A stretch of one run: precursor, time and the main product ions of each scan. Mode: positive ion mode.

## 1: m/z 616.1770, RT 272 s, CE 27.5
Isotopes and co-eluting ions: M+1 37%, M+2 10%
50.065:10 91.954:29 143.923:13 218.773:14 220.954:13 322.770:14 377.996:17 557.167:28 616.180:100

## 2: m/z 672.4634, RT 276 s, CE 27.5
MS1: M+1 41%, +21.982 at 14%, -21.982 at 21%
62.061:7 65.939:6 91.950:10 91.955:10 112.954:6 198.832:7 206.056:7 219.176:31 313.276:70 672.468:100

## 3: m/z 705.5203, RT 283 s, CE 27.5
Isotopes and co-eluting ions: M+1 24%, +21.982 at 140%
72.005:13 91.949:20 91.954:19 113.052:13 184.074:82 219.175:58 346.334:100

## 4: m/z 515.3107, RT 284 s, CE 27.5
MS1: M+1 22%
82.032:24 91.949:55 91.954:58 136.180:29 146.982:100 212.026:31 248.842:34 329.761:31 369.336:82 515.315:94

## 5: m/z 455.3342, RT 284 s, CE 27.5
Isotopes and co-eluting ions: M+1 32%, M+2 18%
91.948:4 91.953:7 134.171:4 455.336:100

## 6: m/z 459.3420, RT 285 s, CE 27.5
84.942:6 91.953:12 146.983:12 148.191:6 165.931:7 190.187:7 321.334:7 459.343:100

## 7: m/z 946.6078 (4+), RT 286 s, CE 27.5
264.880:16 291.089:17 307.263:21 309.279:100 310.284:29 562.952:23 632.811:20 658.785:21 863.906:20

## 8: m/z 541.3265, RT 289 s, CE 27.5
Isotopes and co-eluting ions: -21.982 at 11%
53.915:34 59.905:31 63.093:34 65.086:33 91.952:41 109.119:34 113.122:36 363.981:41 406.681:38 406.739:45 420.883:43 455.399:44 541.326:100

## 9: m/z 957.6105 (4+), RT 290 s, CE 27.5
275.224:17 307.263:23 309.280:100 340.664:17 358.624:18 1375.679:29

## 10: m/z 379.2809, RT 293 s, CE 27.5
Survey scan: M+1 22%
59.055:14 66.070:16 71.001:17 71.960:15 91.948:33 91.954:60 109.924:18 218.090:17 373.180:18 379.283:100

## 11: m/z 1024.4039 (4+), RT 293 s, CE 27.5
302.136:13 307.263:18 309.280:100 465.992:14 503.067:16 508.096:31 553.931:18 609.065:17 712.818:17 1255.391:21 1333.495:21 1864.948:24 2207.715:20 2208.462:23

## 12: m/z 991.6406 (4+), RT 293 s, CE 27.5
309.280:100 310.285:26 311.284:15 328.488:12 516.324:14 700.797:16 819.076:16

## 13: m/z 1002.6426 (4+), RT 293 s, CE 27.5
307.264:16 309.280:100 310.279:17 433.148:10 508.156:8 550.487:9 739.559:9 882.197:10 1422.383:12 1599.250:12 2767.713:10 2986.179:12 2994.574:11 3795.326:12

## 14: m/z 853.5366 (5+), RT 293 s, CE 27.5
309.280:100 310.283:18 323.079:13 434.301:13 630.766:16 948.863:16 1146.268:17 1424.150:18 1970.016:22 2566.514:20

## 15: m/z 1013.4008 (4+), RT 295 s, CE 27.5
288.075:12 307.261:17 309.280:100 310.285:22 508.020:27 735.482:17 798.822:16 1688.258:18 1869.469:18 2324.323:22 3956.749:27

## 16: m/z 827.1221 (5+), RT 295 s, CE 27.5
283.265:14 309.279:100 374.193:9 707.281:12 3215.795:17 3765.354:16 3975.340:17

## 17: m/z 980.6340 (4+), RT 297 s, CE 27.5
283.177:8 288.364:7 307.264:11 309.279:100 310.283:20 415.256:12 508.126:11 569.706:9 584.675:10 674.624:10 892.953:12 1881.528:12 3775.273:14

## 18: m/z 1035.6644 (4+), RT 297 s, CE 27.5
309.279:100 310.283:21 310.926:14 411.865:17 635.799:18 698.177:17 713.637:19 1259.202:20 1592.899:23 2760.008:24

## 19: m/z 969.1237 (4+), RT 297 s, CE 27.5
291.685:12 307.268:15 309.280:100 310.283:27 325.842:12 415.253:12 497.062:12 621.812:14 748.870:15 2054.970:17

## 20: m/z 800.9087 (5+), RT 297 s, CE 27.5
309.279:100 310.281:23 468.942:21 486.041:20 508.121:24 508.325:23 1283.593:29 3597.625:28

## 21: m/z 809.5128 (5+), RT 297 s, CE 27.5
283.265:21 309.280:100 310.282:25 508.137:21 681.918:28 1063.130:24 1544.049:23 1860.009:27 2321.340:24 2843.009:28

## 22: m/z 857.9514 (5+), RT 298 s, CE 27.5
309.279:100 310.283:19 469.802:14 474.216:13 508.294:16 622.079:13 752.203:19 883.960:17 1232.531:23 1715.165:17 1731.383:16 2831.256:21 3123.891:22 4055.788:20

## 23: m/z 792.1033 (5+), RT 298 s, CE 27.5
283.263:25 309.280:100 310.284:19 319.364:24 863.303:30 1594.928:38 2012.675:32 2741.255:32 3960.842:41

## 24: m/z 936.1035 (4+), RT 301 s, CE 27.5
306.926:9 309.280:100 310.282:14 400.203:12 463.608:12 505.985:13 508.097:23 688.675:14 2251.120:16

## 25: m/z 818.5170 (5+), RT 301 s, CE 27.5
283.264:15 309.280:100 310.285:18 508.189:18 719.800:12 755.407:14 932.884:11 1033.866:12 2731.542:19

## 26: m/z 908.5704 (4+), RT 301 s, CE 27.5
271.709:11 283.264:23 309.279:100 310.210:10 310.283:27 378.334:11 496.607:11 508.132:19 1082.938:14 1752.420:17 1757.375:15

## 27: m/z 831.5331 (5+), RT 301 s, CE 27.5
309.278:100 362.375:12 433.362:13 913.494:18 1961.250:25 2277.729:19 3436.727:29

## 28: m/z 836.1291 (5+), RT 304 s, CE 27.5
307.263:14 309.280:100 310.283:25 343.523:13 508.212:12 508.276:12 1599.076:15

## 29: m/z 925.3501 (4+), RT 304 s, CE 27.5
309.280:100 310.283:21 341.782:9 389.805:9 441.325:10 508.216:16 621.560:10 684.450:13 1204.433:13 1417.735:13 1593.645:16 2035.581:13 2413.782:13 2456.818:17

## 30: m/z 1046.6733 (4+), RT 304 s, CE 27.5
309.279:100 310.284:25 351.603:12 564.365:14 598.848:13 694.971:13 779.088:15 2346.272:18 2776.281:19 2950.378:24

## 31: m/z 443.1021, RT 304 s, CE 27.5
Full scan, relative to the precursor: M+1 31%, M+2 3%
91.953:16 139.086:4 154.009:4 323.324:5 352.146:4 443.103:100

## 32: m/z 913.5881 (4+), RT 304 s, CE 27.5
287.145:14 307.264:27 309.280:100 310.285:20 382.466:16 508.122:20 508.211:19 757.599:23 3361.812:27

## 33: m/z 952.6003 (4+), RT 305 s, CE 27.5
283.264:15 292.440:11 309.280:100 310.284:22 519.211:12 693.471:12 1115.714:14

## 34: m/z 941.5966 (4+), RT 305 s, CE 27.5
265.461:7 283.265:21 309.279:100 310.284:17 335.298:10 682.534:9 764.760:9 1143.181:10 1632.698:10 2462.374:12 3117.800:13

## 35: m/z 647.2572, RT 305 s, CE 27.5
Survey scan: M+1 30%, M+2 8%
61.928:2 84.995:2 85.920:3 91.949:11 91.956:4 142.939:33 164.921:100 184.074:13 185.078:5 213.011:3 232.909:47 596.881:3

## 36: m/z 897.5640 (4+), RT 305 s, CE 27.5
283.264:21 309.280:100 310.283:20 492.624:13 749.079:14 2426.861:17 2833.499:18 2955.363:19

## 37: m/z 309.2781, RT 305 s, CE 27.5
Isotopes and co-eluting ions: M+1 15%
59.980:19 91.947:35 91.953:100 128.069:22 260.936:23 309.279:29

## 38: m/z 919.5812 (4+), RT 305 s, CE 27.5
280.765:10 283.265:12 307.264:9 309.280:100 310.284:20 330.451:8 365.786:9 437.780:10 508.094:11 995.217:12

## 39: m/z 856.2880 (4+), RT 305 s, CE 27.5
309.280:100 310.284:25 345.984:19 371.228:11 389.975:47 538.978:11 936.888:12 1622.161:15

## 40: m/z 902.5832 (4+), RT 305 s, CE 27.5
309.279:100 310.284:17 419.096:13 603.537:43 625.270:13 649.664:15 1047.507:14 1062.680:14 1961.121:17 2125.271:15

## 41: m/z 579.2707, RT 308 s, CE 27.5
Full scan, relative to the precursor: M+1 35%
91.948:8 91.953:16 104.107:19 142.939:23 164.921:100 184.074:18 454.776:9 474.554:8

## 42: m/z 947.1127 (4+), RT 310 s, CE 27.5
306.614:6 307.266:10 309.280:100 310.283:15 459.286:7 929.615:8 1563.149:9

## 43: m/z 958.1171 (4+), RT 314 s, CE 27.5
307.265:7 309.280:100 310.284:17 327.202:6 390.630:5 508.000:5 783.671:6 1341.024:7 2287.573:7 3781.802:8

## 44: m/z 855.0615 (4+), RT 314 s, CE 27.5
304.867:8 307.266:9 309.280:100 310.283:23 347.735:7 831.753:11 1220.722:10

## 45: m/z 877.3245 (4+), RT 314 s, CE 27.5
283.176:5 307.263:6 309.280:100 310.284:17 342.227:5

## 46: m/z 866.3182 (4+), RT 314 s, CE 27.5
287.822:7 290.907:6 309.280:100 310.283:16 443.526:6 475.638:9 669.106:8

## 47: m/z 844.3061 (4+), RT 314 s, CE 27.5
307.265:9 309.279:100 310.284:19 340.497:6 343.199:8 369.453:7 369.502:6 396.993:7 422.416:7 487.351:9 504.876:8 2136.746:10 2698.733:11

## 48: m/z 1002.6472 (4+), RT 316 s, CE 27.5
283.177:5 307.264:10 309.280:100 310.284:19 313.112:5 330.074:4 507.468:7 613.754:6 638.944:6 859.842:7 1133.817:6 1589.641:9 2349.815:7

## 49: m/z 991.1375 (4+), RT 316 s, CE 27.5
283.170:6 307.262:6 309.280:100 310.284:23 327.202:6 371.232:6 415.258:10 426.799:6 681.192:7 686.423:7 727.240:7 1044.995:8 1139.092:7 3014.460:9

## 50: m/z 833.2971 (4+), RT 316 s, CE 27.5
258.094:4 304.417:5 307.264:10 309.280:100 310.283:20 314.408:5 360.825:5 507.861:6 555.131:6 1435.444:7 1825.123:7

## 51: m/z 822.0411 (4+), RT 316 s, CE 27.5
270.054:9 307.265:24 309.279:100 310.284:24 420.307:10 508.206:17 971.868:13 1093.288:11 1202.199:12 1592.477:14 2955.807:14

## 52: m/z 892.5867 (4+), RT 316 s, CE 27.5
283.264:12 298.361:8 309.280:100 310.282:19 311.037:8 436.912:9 509.930:12 643.935:12 749.501:12 815.592:10 1375.427:11 3206.210:14

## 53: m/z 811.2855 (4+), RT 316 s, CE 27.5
239.438:7 307.266:8 309.279:100 310.284:28 406.247:8 1660.700:11 1695.085:11 2061.249:10 2160.748:12

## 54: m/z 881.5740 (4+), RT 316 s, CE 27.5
299.832:8 309.279:100 310.283:24 415.749:9 608.237:9 831.452:11 1114.102:11 1532.211:12 1625.575:12

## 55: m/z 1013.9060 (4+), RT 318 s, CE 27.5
309.280:100 310.283:20 327.202:7 362.023:6 371.229:7 382.172:6 504.558:7 508.067:8 508.131:8 761.339:7 1586.286:8 2832.842:12 3679.146:10 3731.132:10

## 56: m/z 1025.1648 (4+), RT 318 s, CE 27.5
309.280:100 310.282:27 312.406:7 327.202:10 446.986:7 462.688:7 556.110:8 653.018:7 776.060:8 1113.825:9 1129.879:7 1198.264:7 1931.517:10 2490.823:9

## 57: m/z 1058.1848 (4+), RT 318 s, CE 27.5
309.279:100 433.557:14 508.083:15 669.105:14 738.387:16 1003.433:13 1142.570:19 2162.280:16 2808.746:19 3327.108:17

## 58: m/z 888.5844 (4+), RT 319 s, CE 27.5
307.265:7 309.280:100 309.314:8 310.284:24 355.411:6 1570.170:9 1806.256:8

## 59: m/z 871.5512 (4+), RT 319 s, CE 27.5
277.847:6 283.264:9 283.800:7 293.270:7 307.263:8 309.280:100 310.283:32 349.188:7 353.828:7 554.785:8 1447.646:10 2876.053:11 2996.912:12

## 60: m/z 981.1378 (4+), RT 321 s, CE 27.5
283.176:6 309.280:100 310.283:20 322.311:5 327.201:5 508.034:5 699.935:5 704.966:5 842.828:6 1180.822:5 2217.909:8 2337.858:6 2678.877:6 2903.647:7

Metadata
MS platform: Thermo Q Exactive Orbitrap
Run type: pooled QC
Sample: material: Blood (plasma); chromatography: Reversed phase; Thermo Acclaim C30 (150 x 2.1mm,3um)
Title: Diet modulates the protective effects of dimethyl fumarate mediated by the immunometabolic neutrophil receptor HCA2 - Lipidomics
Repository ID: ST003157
